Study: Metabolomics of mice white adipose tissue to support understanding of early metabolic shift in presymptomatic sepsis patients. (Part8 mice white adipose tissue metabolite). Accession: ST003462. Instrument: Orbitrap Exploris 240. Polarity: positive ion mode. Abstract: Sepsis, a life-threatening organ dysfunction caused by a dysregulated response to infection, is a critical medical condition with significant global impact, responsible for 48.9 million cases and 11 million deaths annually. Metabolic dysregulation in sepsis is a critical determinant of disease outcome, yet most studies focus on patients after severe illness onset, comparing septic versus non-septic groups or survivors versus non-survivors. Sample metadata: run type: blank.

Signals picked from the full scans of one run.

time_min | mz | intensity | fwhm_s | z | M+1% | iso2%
4.70 | 271.871 | 2.2e4 | 67 | - | - | -
4.71 | 114.091 | 3.2e5 | 23 | - | - | -
4.71 | 129.052 | 2.9e4 | 17 | - | - | -
4.71 | 253.216 | 2.4e4 | 84 | - | - | -
4.71 | 156.113 | 1.9e4 | 16 | - | - | -
4.71 | 153.102 | 1.9e4 | 25 | - | - | -
4.71 | 462.727 | 1.9e4 | 25 | - | - | -
4.72 | 123.055 | 1.7e5 | 88 | - | - | -
4.72 | 94.065 | 8.0e4 | 6 | - | - | -
4.72 | 124.097 | 3.3e4 | 15 | - | - | -
4.74 | 252.123 | 2.0e5 | 9 | 1 | 19 | -
4.74 | 250.144 | 1.6e5 | 9 | 1 | 15 | -
4.74 | 163.061 | 3.3e4 | 11 | - | - | -
4.74 | 282.170 | 3.0e4 | 9 | - | - | -
4.74 | 136.076 | 2.7e4 | 157 | - | - | -
4.74 | 185.165 | 2.7e4 | 3 | - | - | -
4.74 | 129.102 | 2.6e4 | 61 | - | - | -
4.75 | 263.110 | 2.2e4 | 14 | - | - | -
4.76 | 135.044 | 5.7e4 | 8 | - | - | -
4.76 | 195.115 | 3.4e4 | 6 | - | - | -
4.76 | 217.101 | 2.3e4 | 220 | - | - | -
4.76 | 100.932 | 2.2e4 | 243 | - | - | -
4.77 | 158.154 | 1.6e5 | 14 | 1 | 14 | -
4.77 | 172.170 | 8.0e4 | 8 | - | - | -
4.77 | 72.044 | 7.2e4 | 81 | - | - | -
4.77 | 121.040 | 4.8e4 | 16 | - | - | -
4.77 | 266.139 | 4.0e4 | 17 | - | - | -
4.77 | 264.123 | 3.4e4 | 6 | - | - | -
4.77 | 235.119 | 2.3e4 | 4 | - | - | -
4.77 | 182.009 | 2.2e4 | 242 | - | - | -
4.78 | 123.092 | 8.6e4 | 22 | - | - | -
4.80 | 192.972 | 4.4e4 | 79 | - | - | -
4.80 | 166.123 | 2.2e4 | 20 | - | - | -
4.80 | 101.096 | 2.0e4 | 22 | - | - | -
4.81 | 159.013 | 1.0e5 | 113 | - | - | -
4.81 | 89.071 | 8.5e4 | 81 | - | - | -
4.82 | 212.113 | 2.7e4 | 27 | - | - | -
4.82 | 170.081 | 1.9e4 | 27 | - | - | -
4.83 | 236.128 | 3.6e5 | 11 | 1 | 13 | -
4.84 | 217.068 | 9.4e4 | 19 | - | - | -
4.86 | 192.087 | 4.4e4 | 11 | - | - | -
4.86 | 223.980 | 2.7e4 | 3 | - | - | -
4.88 | 163.123 | 3.0e4 | 13 | - | - | -
4.88 | 131.951 | 2.7e4 | 75 | - | - | -
4.88 | 162.112 | 2.0e4 | 6 | - | - | -
4.88 | 267.885 | 2.0e4 | 11 | - | - | -
4.89 | 177.076 | 8.4e4 | 18 | - | - | -
4.89 | 218.139 | 2.7e4 | 11 | - | - | -
4.90 | 262.144 | 1.9e4 | 3 | - | - | -
4.93 | 168.102 | 4.0e4 | 13 | - | - | -
4.93 | 160.108 | 3.8e4 | 12 | - | - | -
4.93 | 199.108 | 2.0e4 | 71 | - | - | -
4.94 | 238.144 | 3.0e5 | 15 | - | - | -
4.94 | 135.065 | 2.4e4 | 26 | - | - | -
4.95 | 117.055 | 1.2e5 | 35 | - | - | -
4.95 | 233.175 | 4.4e4 | 244 | - | - | -
4.95 | 291.671 | 3.6e4 | 4 | - | - | -
4.95 | 81.070 | 3.5e4 | 69 | - | - | -
4.95 | 125.071 | 2.3e4 | 80 | - | - | -
4.95 | 280.154 | 2.1e4 | 20 | - | - | -
4.96 | 178.123 | 1.2e5 | 11 | 1 | 16 | -
4.98 | 156.138 | 3.0e4 | 18 | - | - | -
4.98 | 157.047 | 2.4e4 | 25 | - | - | -
4.98 | 166.072 | 2.2e4 | 16 | - | - | -
4.98 | 112.039 | 2.0e4 | 84 | - | - | -
4.98 | 240.123 | 1.9e4 | 12 | - | - | -
4.99 | 129.054 | 2.1e4 | 4 | - | - | -
4.99 | 102.972 | 1.9e4 | 14 | - | - | -
5.01 | 268.154 | 2.4e4 | 8 | - | - | -
5.03 | 266.139 | 2.7e4 | 21 | - | - | -
5.04 | 111.055 | 3.3e4 | 88 | - | - | -
5.04 | 129.054 | 2.3e4 | 6 | - | - | -
5.05 | 199.128 | 7.1e4 | 4 | - | - | -
5.05 | 282.170 | 5.7e4 | 8 | 1 | 31 | -
5.05 | 137.046 | 5.5e4 | 4 | - | - | -
5.05 | 85.101 | 3.4e4 | 74 | - | - | -
5.05 | 308.936 | 3.0e4 | 58 | - | - | -
5.06 | 181.107 | 3.6e4 | 13 | - | - | -
5.09 | 187.097 | 2.2e4 | 15 | - | - | -
5.09 | 124.076 | 1.9e4 | 17 | - | - | -
5.10 | 129.055 | 2.8e4 | 6 | - | - | -
5.10 | 149.074 | 2.5e4 | 8 | - | - | -
5.10 | 158.974 | 1.9e4 | 35 | - | - | -
5.11 | 136.953 | 2.4e4 | 26 | - | - | -
5.11 | 115.087 | 2.3e4 | 27 | - | - | -
5.12 | 160.990 | 3.2e4 | 6 | - | - | -
5.12 | 179.000 | 3.2e4 | 4 | - | - | -
5.14 | 243.195 | 3.5e4 | 244 | - | - | -
5.15 | 133.086 | 8.3e4 | 14 | - | - | -
5.15 | 167.972 | 2.9e4 | 69 | - | - | -
5.15 | 115.095 | 2.7e4 | 83 | - | - | -
5.15 | 127.087 | 2.7e4 | 84 | - | - | -
5.15 | 145.967 | 2.7e4 | 61 | - | - | -
5.15 | 212.149 | 2.4e4 | 3 | - | - | -
5.15 | 157.086 | 1.9e4 | 14 | - | - | -
5.16 | 168.123 | 7.7e4 | 11 | - | - | -
5.16 | 297.061 | 2.8e4 | 4 | - | - | -
5.16 | 326.269 | 2.6e4 | 87 | - | - | -
5.17 | 217.106 | 2.9e4 | 5 | - | - | -
5.18 | 149.081 | 8.1e4 | 45 | - | - | -
5.18 | 187.155 | 6.1e4 | 6 | - | - | -
5.18 | 166.050 | 2.0e4 | 20 | - | - | -
5.20 | 236.128 | 3.1e5 | 9 | 1 | 16 | -
5.20 | 431.778 | 3.4e4 | 75 | - | - | -
5.20 | 182.058 | 2.1e4 | 10 | - | - | -
5.20 | 113.096 | 2.1e4 | 14 | - | - | -
5.20 | 151.985 | 1.9e4 | 15 | - | - | -
5.21 | 224.113 | 2.0e4 | 19 | - | - | -
5.22 | 130.032 | 2.6e4 | 86 | - | - | -
5.22 | 495.741 | 2.5e4 | 76 | - | - | -
5.22 | 521.721 | 2.0e4 | 27 | - | - | -
5.23 | 460.780 | 3.1e4 | 52 | - | - | -
5.23 | 163.112 | 2.6e4 | 83 | - | - | -
5.23 | 281.247 | 2.1e4 | 114 | - | - | -
5.24 | 89.060 | 4.1e5 | 13 | 1 | 5 | -
5.24 | 173.078 | 1.1e5 | 10 | - | - | -
5.24 | 141.066 | 2.1e4 | 91 | - | - | -
5.26 | 206.102 | 2.2e4 | 5 | - | - | -
5.26 | 279.159 | 2.1e4 | 129 | - | - | -
5.27 | 264.159 | 5.3e4 | 4 | - | - | -
5.27 | 127.015 | 3.5e4 | 8 | - | - | -
5.27 | 187.144 | 1.9e4 | 25 | - | - | -
5.28 | 165.031 | 3.0e5 | 8 | - | - | -
5.28 | 417.840 | 2.6e4 | 69 | - | - | -
5.28 | 190.077 | 2.2e4 | 45 | - | - | -
5.29 | 240.144 | 1.1e5 | 7 | - | - | -
5.29 | 261.073 | 3.8e4 | 6 | - | - | -
5.29 | 142.086 | 2.7e4 | 47 | - | - | -
5.29 | 187.097 | 1.9e4 | 6 | - | - | -
5.30 | 152.057 | 1.2e5 | 6 | - | - | -
5.30 | 224.122 | 1.2e5 | 28 | - | - | -
5.30 | 131.070 | 1.1e5 | 23 | - | - | -
5.30 | 254.160 | 3.2e4 | 25 | - | - | -
5.30 | 185.128 | 1.9e4 | 33 | - | - | -
5.32 | 184.060 | 3.4e4 | 16 | - | - | -
5.33 | 248.901 | 4.7e4 | 73 | - | - | -
5.33 | 172.141 | 2.3e4 | 82 | - | - | -
5.33 | 271.227 | 2.2e4 | 243 | - | - | -
5.33 | 332.860 | 1.9e4 | 15 | - | - | -
5.34 | 122.096 | 9.0e4 | 8 | - | - | -
5.34 | 262.103 | 2.5e4 | 4 | - | - | -
5.34 | 119.019 | 2.4e4 | 63 | - | - | -
5.34 | 370.295 | 2.2e4 | 94 | - | - | -
5.34 | 141.091 | 2.1e4 | 69 | - | - | -
5.34 | 257.211 | 2.0e4 | 40 | - | - | -
5.34 | 272.258 | 2.0e4 | 69 | - | - | -
5.35 | 281.912 | 5.0e4 | 58 | - | - | -
5.35 | 296.899 | 2.2e4 | 31 | - | - | -
5.35 | 155.118 | 2.1e4 | 18 | - | - | -
5.35 | 376.820 | 2.0e4 | 40 | - | - | -
5.36 | 98.060 | 3.7e4 | 55 | - | - | -
5.36 | 175.096 | 2.7e4 | 18 | - | - | -
5.36 | 532.710 | 1.9e4 | 37 | - | - | -
5.37 | 134.997 | 2.1e4 | 35 | - | - | -
5.39 | 250.144 | 3.1e5 | 6 | 1 | 16 | -
5.39 | 278.889 | 4.8e4 | 47 | - | - | -
5.39 | 129.054 | 2.3e4 | 13 | - | - | -
5.39 | 386.780 | 2.2e4 | 35 | - | - | -
5.40 | 276.108 | 1.9e5 | 10 | 1 | 10 | -
5.40 | 132.138 | 4.8e4 | 11 | - | - | -
5.40 | 211.144 | 3.4e4 | 88 | - | - | -
5.40 | 122.974 | 3.2e4 | 58 | - | - | -
5.40 | 521.773 | 2.1e4 | 35 | - | - | -
5.40 | 230.890 | 1.9e4 | 46 | - | - | -
5.40 | 134.959 | 1.9e4 | 20 | - | - | -
5.40 | 172.133 | 1.9e4 | 9 | - | - | -
5.41 | 186.076 | 4.5e4 | 13 | - | - | -
5.41 | 517.778 | 4.2e4 | 49 | - | - | -
5.41 | 116.107 | 4.2e4 | 23 | - | - | -
5.41 | 236.072 | 3.9e4 | 55 | - | - | -
5.41 | 185.092 | 3.0e4 | 10 | - | - | -
5.41 | 103.075 | 2.3e4 | 50 | - | - | -
5.41 | 243.123 | 2.2e4 | 117 | - | - | -
5.41 | 163.096 | 2.0e4 | 3 | - | - | -
5.41 | 111.117 | 2.0e4 | 11 | - | - | -
5.42 | 314.850 | 7.0e4 | 63 | - | - | -
5.42 | 115.037 | 4.2e4 | 44 | - | - | -
5.42 | 247.115 | 3.9e4 | 7 | - | - | -
5.42 | 378.813 | 2.9e4 | 45 | - | - | -
5.42 | 138.055 | 2.6e4 | 14 | - | - | -
5.42 | 170.129 | 2.5e4 | 9 | - | - | -
5.42 | 269.211 | 2.2e4 | 83 | - | - | -
5.42 | 87.080 | 1.9e4 | 33 | - | - | -
5.43 | 268.104 | 4.0e5 | 6 | 1 | 10 | -
5.43 | 136.989 | 3.2e4 | 45 | - | - | -
5.43 | 282.222 | 1.9e4 | 4 | - | - | -
5.45 | 183.113 | 3.2e4 | 4 | - | - | -
5.45 | 183.102 | 3.0e4 | 38 | - | - | -
5.45 | 85.065 | 2.8e4 | 32 | - | - | -
5.45 | 236.907 | 2.1e4 | 19 | - | - | -
5.45 | 168.920 | 2.0e4 | 35 | - | - | -
5.45 | 158.118 | 1.9e4 | 40 | - | - | -
5.46 | 136.062 | 1.1e5 | 8 | - | - | -
5.46 | 282.170 | 4.2e4 | 5 | - | - | -
5.46 | 499.828 | 2.8e4 | 54 | - | - | -
5.47 | 149.961 | 1.0e5 | 146 | - | - | -
5.47 | 141.000 | 4.9e4 | 166 | - | - | -
5.47 | 169.097 | 3.0e4 | 80 | - | - | -
5.47 | 481.817 | 2.7e4 | 33 | - | - | -
5.47 | 180.102 | 2.5e4 | 79 | - | - | -
